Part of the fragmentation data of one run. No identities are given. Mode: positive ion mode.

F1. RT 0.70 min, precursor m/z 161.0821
54.035 [143] | 68.050 [395] |
93.045 [557] | 95.061 [160] |
96.045 [201] | 119.060 [212] |
120.056 [755] | 121.064 [331] |
134.071 [107] | 161.082 [1000]

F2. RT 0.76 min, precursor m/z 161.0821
68.050 [491] | 69.045 [73] |
93.045 [672] | 95.061 [212] |
96.045 [208] | 119.060 [103] |
120.056 [812] | 121.064 [331] |
134.071 [236] | 161.082 [1000]

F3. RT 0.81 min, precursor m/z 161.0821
68.050 [190] | 79.030 [165] |
93.045 [437] | 95.061 [114] |
96.045 [127] | 105.070 [117] |
120.056 [688] | 121.064 [395] |
134.071 [207] | 161.082 [1000]

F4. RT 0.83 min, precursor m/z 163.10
71.941 [102] | 72.938 [284] |
84.960 [112] | 90.948 [96] |
112.967 [188] | 113.964 [1000] |
131.974 [244]

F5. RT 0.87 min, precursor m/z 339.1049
61.011 [101] | 134.956 [53] |
150.952 [184] | 153.018 [418] |
185.043 [77] | 204.979 [53] |
224.898 [90] | 225.885 [71] |
241.841 [63] | 339.105 [1000]

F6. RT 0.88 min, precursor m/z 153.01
61.011 [240] | 63.007 [208] |
72.938 [116] | 79.022 [524] |
101.014 [394] | 109.011 [686] |
118.016 [157] | 122.942 [133] |
123.008 [1000] | 141.016 [174]

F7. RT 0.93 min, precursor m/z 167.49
61.011 [210] | 62.991 [171] |
78.014 [319] | 79.022 [584] |
90.948 [159] | 116.909 [188] |
134.920 [1000] | 150.951 [183] |
152.930 [313] | 157.011 [287]

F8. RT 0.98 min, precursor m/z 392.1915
57.071 [125] | 71.086 [139] |
149.023 [1000] | 150.026 [132] |
167.070 [88]

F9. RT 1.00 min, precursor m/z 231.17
55.055 [50] | 85.980 [258] |
101.060 [46] | 114.092 [1000] |
131.118 [192] | 213.160 [120] |
214.144 [57]

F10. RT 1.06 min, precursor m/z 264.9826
64.031 [300] | 104.964 [336] |
134.956 [808] | 142.951 [357] |
150.951 [928] | 152.967 [296] |
164.967 [908] | 168.962 [218] |
182.977 [1000] | 220.993 [344]

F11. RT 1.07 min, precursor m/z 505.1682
64.989 [304] | 67.885 [56] |
103.006 [46] | 116.963 [56] |
175.036 [730] | 185.040 [54] |
285.828 [53] | 309.094 [72] |
343.114 [112] | 505.168 [1000]

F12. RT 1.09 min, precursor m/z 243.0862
123.044 [207] | 137.060 [330] |
140.047 [1000] | 155.070 [840] |
165.055 [263] | 180.041 [189] |
181.049 [993] | 193.049 [270] |
195.065 [224] | 207.065 [252]

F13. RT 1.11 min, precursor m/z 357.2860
96.081 [161] | 114.091 [983] |
131.118 [316] | 209.165 [233] |
227.175 [1000] | 244.202 [545] |
322.249 [111] | 339.275 [125] |
340.259 [332] | 357.286 [464]

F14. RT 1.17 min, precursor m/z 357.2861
96.081 [122] | 114.092 [985] |
131.118 [311] | 209.164 [179] |
226.192 [99] | 227.175 [1000] |
244.202 [587] | 339.276 [116] |
340.260 [264] | 357.286 [484]

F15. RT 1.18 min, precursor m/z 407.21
121.065 [46] | 123.081 [41] |
139.075 [82] | 167.070 [1000] |
168.074 [200] | 199.096 [104]

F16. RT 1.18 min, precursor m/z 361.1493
121.065 [116] | 123.081 [77] |
139.075 [179] | 149.060 [53] |
167.070 [1000] | 168.073 [41]

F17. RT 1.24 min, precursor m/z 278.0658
61.011 [62] | 108.045 [1000] |
126.055 [663] | 149.023 [89] |
153.018 [322] | 260.055 [352]

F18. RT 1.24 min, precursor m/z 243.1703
85.065 [396] | 86.069 [43] |
113.060 [256] | 114.092 [1000] |
115.095 [137] | 131.118 [128]

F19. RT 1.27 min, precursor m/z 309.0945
136.974 [54] | 147.043 [79] |
154.985 [70] | 203.053 [1000] |
309.094 [202]

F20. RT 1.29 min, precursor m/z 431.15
357.114 [70] | 399.126 [1000] |
400.130 [99] | 431.151 [233]

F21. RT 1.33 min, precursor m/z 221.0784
61.011 [234] | 62.019 [303] |
134.956 [70] | 150.951 [65] |
161.059 [134] | 177.090 [365] |
189.052 [166] | 193.962 [83] |
195.013 [71] | 221.078 [1000]

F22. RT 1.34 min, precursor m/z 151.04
61.011 [1000] | 72.938 [191] |
90.948 [102] | 102.930 [81] |
105.917 [71] | 120.941 [411] |
132.102 [107] | 135.928 [198] |
138.951 [166] | 151.039 [592]

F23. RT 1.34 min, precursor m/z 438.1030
69.034 [79] | 81.034 [289] |
85.029 [74] | 97.029 [63] |
106.029 [636] | 109.028 [222] |
124.039 [1000] | 127.039 [79] |
250.072 [57] | 268.082 [166]

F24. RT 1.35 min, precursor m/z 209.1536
55.055 [173] | 83.050 [265] |
83.086 [149] | 93.070 [115] |
95.049 [194] | 107.086 [271] |
121.101 [1000] | 151.112 [105] |
163.148 [205] | 167.143 [193]

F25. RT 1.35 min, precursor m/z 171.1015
67.055 [417] | 79.055 [190] |
81.070 [364] | 107.086 [1000] |
109.101 [278] | 111.044 [373] |
125.096 [145] | 135.080 [127] |
153.091 [836] | 171.101 [473]

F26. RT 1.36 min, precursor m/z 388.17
70.066 [20] | 225.110 [62] |
227.125 [18] | 245.096 [23] |
388.166 [1000]

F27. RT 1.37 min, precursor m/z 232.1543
55.055 [56] | 96.081 [55] |
101.060 [50] | 114.092 [1000] |
115.076 [41] | 132.102 [167] |
214.144 [258]

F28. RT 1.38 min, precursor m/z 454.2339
76.040 [218] | 129.070 [248] |
159.080 [495] | 160.112 [1000] |
188.070 [176] | 203.118 [222] |
256.133 [819] | 331.165 [362] |
349.175 [174] | 454.234 [622]

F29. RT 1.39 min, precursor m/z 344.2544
96.081 [67] | 114.092 [1000] |
131.118 [169] | 227.175 [329] |
228.159 [123] | 244.202 [128] |
326.244 [152] | 327.227 [120]

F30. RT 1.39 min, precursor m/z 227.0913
55.019 [43] | 73.029 [413] |
123.044 [93] | 140.047 [388] |
155.070 [332] | 181.049 [1000] |
182.053 [55] | 209.081 [147]

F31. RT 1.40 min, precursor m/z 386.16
70.066 [1000] | 114.091 [45] |
123.044 [73] | 165.054 [54] |
177.054 [644] | 329.102 [83]

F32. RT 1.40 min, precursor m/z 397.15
63.939 [562] | 63.943 [396] |
185.042 [69] | 189.052 [61] |
219.063 [84] | 234.086 [964] |
235.057 [255] | 235.093 [669] |
395.120 [67] | 397.146 [1000]

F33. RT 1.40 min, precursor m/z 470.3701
114.091 [1000] | 209.165 [435] |
226.191 [216] | 227.175 [820] |
244.202 [448] | 322.249 [383] |
340.259 [448] | 357.286 [586] |
453.343 [259] | 470.370 [506]

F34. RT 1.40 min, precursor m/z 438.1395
69.034 [81] | 81.034 [175] |
85.029 [122] | 97.029 [65] |
106.029 [837] | 109.028 [165] |
124.039 [1000] | 127.039 [88] |
139.039 [114] | 268.082 [132]

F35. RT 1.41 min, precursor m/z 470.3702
114.091 [1000] | 131.118 [207] |
209.165 [383] | 227.175 [716] |
228.179 [196] | 244.202 [366] |
322.248 [256] | 340.258 [299] |
357.286 [356] | 470.370 [280]

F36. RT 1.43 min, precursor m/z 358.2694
96.081 [75] | 114.091 [1000] |
131.118 [79] | 132.102 [50] |
227.175 [370] | 228.159 [330] |
245.186 [112] | 340.259 [53] |
341.243 [75] | 358.270 [82]

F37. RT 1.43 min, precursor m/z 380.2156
266.184 [1000] | 267.187 [50] |
380.214 [353]

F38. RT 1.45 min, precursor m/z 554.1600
245.042 [1000] | 246.045 [189] |
331.100 [395] | 332.103 [93]

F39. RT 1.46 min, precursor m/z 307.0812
133.065 [214] | 147.044 [561] |
161.060 [1000] | 173.060 [295] |
189.055 [773] | 191.034 [340] |
201.055 [665] | 215.070 [217] |
229.050 [230] | 243.065 [215]

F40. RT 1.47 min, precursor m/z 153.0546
69.070 [103] | 107.086 [46] |
109.011 [53] | 110.036 [311] |
111.045 [92] | 111.968 [56] |
123.008 [75] | 125.060 [1000] |
139.039 [145] | 153.054 [468]

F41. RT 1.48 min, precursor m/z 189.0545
84.045 [48] | 105.070 [100] |
114.092 [77] | 133.065 [868] |
144.947 [62] | 161.060 [1000] |
162.063 [43] | 171.044 [90] |
171.056 [124] | 189.055 [262]

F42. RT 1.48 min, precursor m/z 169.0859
81.070 [157] | 83.050 [120] |
95.086 [228] | 107.049 [123] |
109.029 [599] | 123.080 [340] |
127.039 [1000] | 141.054 [119] |
151.075 [409] | 169.086 [677]

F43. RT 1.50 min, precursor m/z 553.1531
245.042 [1000] | 331.099 [390] |
553.154 [65]

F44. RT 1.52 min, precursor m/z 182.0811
79.055 [95] | 81.070 [213] |
108.081 [386] | 125.060 [358] |
126.055 [297] | 126.091 [216] |
136.076 [838] | 154.086 [288] |
164.070 [1000] | 182.081 [833]

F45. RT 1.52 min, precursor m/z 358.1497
69.034 [85] | 81.034 [125] |
85.029 [114] | 106.029 [667] |
109.029 [136] | 124.039 [1000] |
127.039 [82] | 268.082 [96]

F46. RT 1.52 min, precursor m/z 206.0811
67.055 [77] | 91.055 [177] |
95.049 [136] | 119.049 [472] |
147.044 [379] | 150.091 [272] |
175.039 [409] | 178.086 [1000] |
192.041 [142] | 206.081 [394]

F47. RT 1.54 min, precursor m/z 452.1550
124.039 [306] | 167.070 [1000] |
168.074 [62] | 268.081 [353]

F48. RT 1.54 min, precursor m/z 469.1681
113.021 [117] | 185.042 [136] |
206.055 [249] | 207.062 [156] |
232.070 [688] | 285.095 [273] |
411.127 [105] | 438.149 [123] |
439.155 [92] | 469.167 [1000]

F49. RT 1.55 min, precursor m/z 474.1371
107.035 [43] | 114.091 [71] |
206.055 [1000] | 207.063 [574] |
290.064 [70] | 301.045 [48] |
474.137 [494]

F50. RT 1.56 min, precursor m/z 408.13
63.977 [90] | 69.034 [82] |
81.034 [198] | 85.029 [110] |
106.029 [732] | 109.029 [490] |
124.039 [1000] | 127.039 [71] |
141.054 [208] | 268.081 [270]

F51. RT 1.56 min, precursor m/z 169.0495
81.034 [67] | 93.034 [74] |
109.029 [316] | 111.044 [135] |
126.031 [191] | 127.039 [98] |
134.920 [110] | 141.054 [1000] |
151.075 [49] | 169.049 [403]

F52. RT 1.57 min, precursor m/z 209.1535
55.055 [547] | 83.050 [1000] |
83.086 [365] | 107.086 [486] |
121.101 [716] | 131.085 [487] |
149.096 [984] | 167.143 [549] |
191.107 [552] | 203.938 [424]

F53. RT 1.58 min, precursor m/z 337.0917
177.054 [826] | 191.070 [1000] |
197.059 [289] | 203.070 [306] |
207.065 [282] | 215.070 [285] |
219.065 [646] | 229.086 [394] |
231.065 [497] | 243.065 [327]

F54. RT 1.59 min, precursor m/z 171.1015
67.055 [420] | 79.055 [202] |
81.070 [390] | 107.086 [1000] |
109.101 [269] | 111.044 [409] |
125.096 [169] | 135.080 [131] |
153.091 [913] | 171.101 [493]

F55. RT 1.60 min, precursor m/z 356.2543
85.065 [68] | 96.081 [67] |
113.060 [62] | 114.091 [1000] |
131.118 [93] | 208.133 [155] |
227.175 [102]

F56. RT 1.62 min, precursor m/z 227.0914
55.018 [40] | 73.029 [385] |
114.092 [41] | 123.044 [82] |
140.047 [403] | 155.070 [329] |
181.049 [1000] | 182.053 [74] |
209.081 [134]

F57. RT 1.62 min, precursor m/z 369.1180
64.054 [123] | 69.034 [91] |
81.034 [296] | 85.029 [112] |
109.029 [127] | 119.049 [141] |
147.044 [217] | 175.039 [1000] |
207.065 [968] | 208.068 [62]

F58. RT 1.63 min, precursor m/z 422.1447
106.029 [62] | 124.039 [395] |
137.060 [1000] | 268.081 [522]

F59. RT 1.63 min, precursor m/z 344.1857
58.066 [1000] | 137.060 [359] |
143.049 [134] | 151.075 [121] |
175.075 [360] | 267.102 [56] |
299.128 [163] | 301.143 [48] |
344.185 [424]

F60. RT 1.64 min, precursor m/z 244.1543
85.065 [702] | 113.060 [457] |
114.092 [1000] | 132.102 [160]

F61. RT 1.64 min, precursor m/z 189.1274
105.070 [109] | 119.086 [279] |
133.101 [126] | 147.080 [199] |
147.117 [204] | 161.096 [134] |
161.132 [277] | 171.117 [207] |
174.104 [290] | 189.127 [1000]

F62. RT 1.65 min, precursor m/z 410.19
185.042 [12] | 203.052 [54] |
410.187 [1000]

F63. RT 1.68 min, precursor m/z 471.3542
114.091 [1000] | 209.165 [423] |
227.175 [535] | 228.159 [741] |
245.186 [439] | 340.259 [294] |
341.242 [387] | 358.270 [560] |
453.343 [338] | 471.354 [562]

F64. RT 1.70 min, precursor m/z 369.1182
69.034 [112] | 81.034 [161] |
85.029 [70] | 99.044 [95] |
109.028 [76] | 119.049 [162] |
127.039 [97] | 147.044 [223] |
175.039 [1000] | 207.065 [975]

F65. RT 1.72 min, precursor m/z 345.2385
96.081 [70] | 114.091 [1000] |
132.102 [148] | 137.059 [94] |
227.175 [68] | 228.159 [568] |
245.186 [150] | 327.228 [206]

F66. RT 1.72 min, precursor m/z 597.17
283.060 [353] | 284.063 [365] |
313.070 [700] | 314.074 [1000] |
315.076 [265] | 338.074 [321] |
368.084 [262] | 398.095 [597] |
399.097 [252] | 416.106 [293]

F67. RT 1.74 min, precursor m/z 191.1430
69.034 [117] | 83.050 [105] |
107.086 [175] | 121.101 [98] |
131.085 [101] | 133.101 [107] |
135.080 [128] | 147.117 [61] |
173.132 [150] | 191.143 [1000]

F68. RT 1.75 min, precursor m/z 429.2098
64.075 [162] | 114.091 [74] |
385.183 [613] | 386.186 [42] |
429.209 [1000]

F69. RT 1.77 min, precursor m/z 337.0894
175.036 [596] | 185.042 [666] |
225.886 [57] | 337.089 [1000]

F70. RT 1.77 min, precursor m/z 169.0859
81.070 [173] | 83.050 [133] |
95.086 [227] | 105.070 [100] |
107.049 [100] | 109.029 [556] |
123.080 [324] | 127.039 [1000] |
151.075 [412] | 169.086 [692]

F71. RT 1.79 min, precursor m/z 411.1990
64.078 [112] | 64.082 [50] |
69.065 [11] | 167.070 [48] |
203.053 [23] | 222.939 [13] |
411.199 [1000]

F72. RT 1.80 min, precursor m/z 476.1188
81.034 [91] | 89.060 [73] |
106.029 [314] | 109.029 [93] |
124.039 [866] | 127.039 [42] |
209.044 [1000] | 210.048 [59] |
268.081 [323] | 459.294 [61]

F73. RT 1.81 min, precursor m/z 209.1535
107.086 [652] | 121.065 [643] |
121.101 [586] | 131.085 [596] |
135.117 [715] | 145.101 [405] |
149.096 [1000] | 151.112 [758] |
191.106 [524] | 191.143 [503]

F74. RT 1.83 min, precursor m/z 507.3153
205.047 [47] | 293.099 [23] |
307.115 [19] | 377.205 [24] |
379.267 [225] | 380.271 [22] |
490.293 [9] | 507.315 [1000]

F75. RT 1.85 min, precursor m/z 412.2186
57.034 [162] | 69.034 [243] |
73.029 [870] | 85.029 [1000] |
97.029 [598] | 114.091 [384] |
115.039 [318] | 127.039 [337] |
133.049 [274] | 145.049 [317]

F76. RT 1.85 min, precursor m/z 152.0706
67.055 [28] | 81.070 [27] |
107.960 [29] | 108.045 [387] |
108.081 [98] | 111.044 [40] |
111.968 [31] | 125.060 [37] |
134.060 [119] | 152.070 [1000]

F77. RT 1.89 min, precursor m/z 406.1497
69.034 [59] | 81.034 [103] |
85.029 [78] | 106.029 [611] |
109.029 [119] | 121.065 [237] |
124.039 [1000] | 127.039 [50] |
250.071 [69] | 268.082 [73]

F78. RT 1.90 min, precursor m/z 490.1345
106.029 [83] | 124.039 [285] |
223.060 [1000] | 224.063 [60] |
268.081 [147]

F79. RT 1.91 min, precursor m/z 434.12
283.060 [1000] | 284.063 [381] |
309.075 [171] | 313.070 [922] |
314.074 [357] | 323.091 [252] |
337.070 [339] | 338.074 [155] |
349.070 [141] | 379.081 [129]

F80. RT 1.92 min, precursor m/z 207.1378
85.029 [1000] | 109.101 [207] |
119.049 [308] | 121.101 [163] |
123.117 [764] | 147.044 [241] |
149.096 [280] | 175.039 [231] |
189.127 [166] | 207.138 [380]

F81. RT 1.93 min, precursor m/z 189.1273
63.978 [181] | 119.086 [144] |
133.101 [118] | 145.101 [167] |
147.117 [327] | 156.093 [278] |
159.116 [141] | 171.117 [734] |
174.104 [154] | 189.127 [1000]

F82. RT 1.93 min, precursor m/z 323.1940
114.092 [21] | 209.164 [11] |
228.929 [14] | 263.942 [14] |
284.931 [10] | 284.967 [12] |
295.096 [17] | 299.159 [15] |
323.194 [1000]

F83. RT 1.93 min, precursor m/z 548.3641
89.060 [1000] | 133.086 [315] |
159.929 [50] | 288.056 [42] |
387.037 [59] | 459.433 [43]

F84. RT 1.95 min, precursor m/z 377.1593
71.013 [58] | 107.049 [297] |
114.091 [64] | 135.081 [70] |
137.059 [148] | 149.059 [73] |
151.039 [583] | 161.059 [151] |
163.075 [1000] | 178.063 [333]

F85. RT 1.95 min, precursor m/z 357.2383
85.065 [234] | 96.081 [98] |
113.060 [145] | 114.091 [1000] |
132.102 [111] | 190.122 [66] |
208.133 [196] | 227.175 [82] |
228.159 [230] | 245.186 [60]

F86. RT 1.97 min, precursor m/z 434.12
283.060 [784] | 284.063 [314] |
313.070 [1000] | 314.074 [470] |
323.091 [226] | 337.071 [281] |
338.074 [166] | 379.081 [132] |
397.091 [186] | 398.095 [135]

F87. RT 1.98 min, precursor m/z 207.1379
95.086 [1000] | 107.086 [236] |
119.086 [316] | 121.101 [196] |
123.080 [838] | 147.117 [229] |
149.096 [538] | 161.132 [292] |
189.127 [292] | 207.138 [340]

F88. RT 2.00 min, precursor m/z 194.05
133.028 [982] | 134.031 [143] |
137.060 [189] | 149.060 [134] |
165.054 [193] | 178.026 [418] |
179.029 [73] | 194.053 [1000]

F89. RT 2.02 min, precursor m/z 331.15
137.060 [256] | 151.075 [258] |
163.075 [95] | 227.106 [180] |
253.086 [96] | 255.102 [110] |
271.023 [162] | 299.019 [1000] |
300.023 [121] | 316.021 [495]

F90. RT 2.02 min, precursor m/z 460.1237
106.029 [84] | 124.039 [201] |
193.049 [1000] | 194.053 [62] |
268.081 [148]

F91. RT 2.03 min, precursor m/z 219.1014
129.070 [161] | 131.086 [315] |
141.069 [172] | 157.064 [167] |
159.080 [325] | 174.067 [470] |
175.075 [189] | 189.091 [1000] |
201.091 [433] | 219.101 [581]

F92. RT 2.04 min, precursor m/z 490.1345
69.034 [40] | 81.034 [88] |
97.029 [40] | 106.029 [316] |
109.028 [88] | 124.039 [775] |
223.060 [1000] | 224.063 [63] |
268.081 [311]

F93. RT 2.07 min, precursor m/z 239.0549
151.039 [154] | 178.026 [58] |
179.033 [55] | 196.036 [87] |
206.021 [268] | 207.029 [775] |
209.008 [48] | 224.031 [71] |
225.039 [209] | 239.055 [1000]

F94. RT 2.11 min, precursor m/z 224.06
107.049 [346] | 135.044 [156] |
162.031 [158] | 163.039 [523] |
190.026 [784] | 191.030 [196] |
207.029 [153] | 208.036 [896] |
209.040 [188] | 224.063 [1000]

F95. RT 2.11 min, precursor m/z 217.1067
55.055 [95] | 83.050 [179] |
89.060 [80] | 101.060 [151] |
111.044 [648] | 127.075 [76] |
129.055 [74] | 155.070 [1000] |
173.081 [411] | 217.107 [213]

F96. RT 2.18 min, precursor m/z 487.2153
63.906 [115] | 114.091 [52] |
275.073 [24] | 335.094 [262] |
355.172 [123] | 487.214 [1000]

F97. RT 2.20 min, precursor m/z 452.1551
106.029 [52] | 124.039 [162] |
153.054 [412] | 154.062 [78] |
185.081 [1000] | 186.084 [52] |
268.081 [152]

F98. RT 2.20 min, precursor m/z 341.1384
114.091 [502] | 137.060 [1000] |
175.075 [211] | 187.075 [319] |
189.091 [239] | 239.070 [266] |
263.106 [329] | 270.088 [276] |
271.096 [328] | 291.101 [661]

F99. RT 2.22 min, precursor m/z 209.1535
63.963 [300] | 83.050 [227] |
107.086 [529] | 121.101 [455] |
135.117 [552] | 149.132 [306] |
151.112 [387] | 165.127 [1000] |
203.938 [459] | 209.153 [371]

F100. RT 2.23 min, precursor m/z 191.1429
69.034 [163] | 83.050 [126] |
107.086 [224] | 121.101 [140] |
131.086 [104] | 133.101 [151] |
135.080 [157] | 147.117 [80] |
173.132 [211] | 191.143 [1000]

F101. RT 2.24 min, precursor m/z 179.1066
91.055 [48] | 93.070 [124] |
105.070 [86] | 107.086 [316] |
119.086 [50] | 121.065 [56] |
133.101 [587] | 134.956 [70] |
161.096 [271] | 179.107 [1000]

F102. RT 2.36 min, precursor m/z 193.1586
95.086 [340] | 109.101 [820] |
119.085 [429] | 121.101 [480] |
123.080 [533] | 133.101 [374] |
135.117 [1000] | 137.096 [547] |
175.148 [661] | 193.158 [960]

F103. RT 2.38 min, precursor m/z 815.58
321.766 [6] | 743.386 [5] |
815.581 [1000]

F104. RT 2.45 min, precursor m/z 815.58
321.052 [7] | 402.843 [6] |
410.943 [7] | 673.376 [7] |
815.580 [1000]

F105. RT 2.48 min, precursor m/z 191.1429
69.070 [81] | 107.086 [70] |
121.065 [110] | 121.101 [58] |
133.101 [59] | 135.080 [47] |
147.117 [182] | 149.132 [68] |
173.132 [89] | 191.143 [1000]

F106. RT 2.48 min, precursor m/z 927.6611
927.660 [1000]

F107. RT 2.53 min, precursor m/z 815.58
122.905 [6] | 259.975 [5] |
520.200 [5] | 815.580 [1000]

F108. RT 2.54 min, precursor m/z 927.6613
64.371 [36] | 927.660 [1000]

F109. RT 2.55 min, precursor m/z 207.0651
91.055 [183] | 119.049 [448] |
147.044 [409] | 151.075 [138] |
157.039 [56] | 175.039 [367] |
176.083 [185] | 179.070 [147] |
192.041 [135] | 207.065 [1000]

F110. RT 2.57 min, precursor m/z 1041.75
1040.745 [893] | 1041.748 [1000]

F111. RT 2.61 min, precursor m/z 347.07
286.043 [132] | 287.046 [42] |
313.033 [115] | 314.038 [1000] |
315.041 [329] | 316.016 [138] |
330.035 [101] | 331.040 [965] |
332.042 [296] | 347.066 [236]

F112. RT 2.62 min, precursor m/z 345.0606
285.039 [112] | 313.034 [1000] |
314.039 [147] | 315.013 [121] |
330.037 [958] | 331.041 [71] |
345.060 [740]

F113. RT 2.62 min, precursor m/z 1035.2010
185.042 [238] | 345.062 [73] |
367.042 [656] | 368.046 [76] |
529.095 [1000] | 530.100 [40]

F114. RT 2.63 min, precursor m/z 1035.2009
185.042 [367] | 229.782 [51] |
247.040 [49] | 345.062 [114] |
367.043 [791] | 368.046 [187] |
529.095 [1000] | 530.098 [353] |
531.101 [40]

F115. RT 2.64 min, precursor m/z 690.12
114.091 [82] | 313.034 [280] |
314.038 [119] | 330.036 [287] |
331.042 [49] | 345.060 [1000] |
346.063 [279]

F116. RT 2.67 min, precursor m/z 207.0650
91.055 [358] | 119.049 [1000] |
147.044 [830] | 157.040 [112] |
175.039 [797] | 176.043 [56] |
179.070 [112] | 184.969 [56] |
192.041 [204] | 207.065 [333]

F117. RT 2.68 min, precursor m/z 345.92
64.006 [68] | 114.091 [570] |
285.039 [133] | 286.043 [54] |
313.034 [1000] | 314.038 [342] |
315.012 [147] | 329.029 [51] |
330.036 [999] | 331.040 [232]

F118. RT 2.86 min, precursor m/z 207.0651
91.054 [375] | 119.049 [1000] |
147.044 [887] | 157.039 [107] |
175.039 [819] | 176.042 [60] |
179.070 [114] | 184.970 [65] |
192.041 [146] | 207.065 [284]

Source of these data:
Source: Euphorbiaceae
MS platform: Q-Exactive Plus
Preparation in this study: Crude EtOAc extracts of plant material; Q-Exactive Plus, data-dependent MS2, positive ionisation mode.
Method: Q-Exactive Plus, ddMS2, positive mode
Setting: New Caledonia
Extract: ethyl acetate
Material: plant crude extract
Study: New Caledonian Euphorbiaceae part1
